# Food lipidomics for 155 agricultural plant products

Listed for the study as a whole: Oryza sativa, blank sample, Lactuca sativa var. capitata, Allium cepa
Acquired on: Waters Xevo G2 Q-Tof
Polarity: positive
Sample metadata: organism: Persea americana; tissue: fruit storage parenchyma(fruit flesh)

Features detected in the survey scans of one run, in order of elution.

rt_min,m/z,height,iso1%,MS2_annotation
4.92,816.653,3.7e4,51,
4.92,634.466,5.7e3,-,
4.95,634.538,7.1e5,41,
4.95,675.562,2.1e4,-,
4.95,639.494,1.7e4,41,
4.95,617.513,1.5e4,-,
4.95,637.548,1.4e4,-,
4.95,618.528,1.1e4,-,
4.95,648.543,1.0e4,-,
4.95,303.268,7.6e3,25,
4.95,677.579,5.9e3,-,
4.95,718.598,4.5e3,50,
4.99,596.521,9.4e3,35,
5.02,596.524,8.3e3,39,
5.05,584.523,5.8e5,38,
5.05,624.518,1.2e5,52,
5.05,567.497,2.6e4,43,
5.05,1152.013,2.4e4,-,
5.05,589.477,1.4e4,41,
5.05,622.537,1.2e4,-,
5.05,598.536,5.8e3,-,
5.08,549.486,1.5e4,54,
5.08,662.569,8.4e3,46,
5.12,593.512,7.0e4,40,
5.12,339.288,3.6e4,24,
5.12,311.257,3.3e4,24,
5.12,610.463,2.2e4,-,
5.12,631.469,6.7e3,28,
5.15,610.538,2.7e6,39,DG 34:2; C37H68O5 [M+NH4]+
5.15,575.502,3.9e4,35,
5.15,611.460,2.2e4,-,
5.15,615.494,2.0e4,36,
5.15,680.478,1.6e4,-,
5.15,610.807,1.6e4,-,
5.15,830.668,1.3e4,-,
5.15,612.472,9.3e3,-,
5.15,664.457,6.1e3,-,
5.15,610.739,5.5e3,-,
5.19,650.533,4.2e5,50,
5.19,313.273,2.4e4,22,
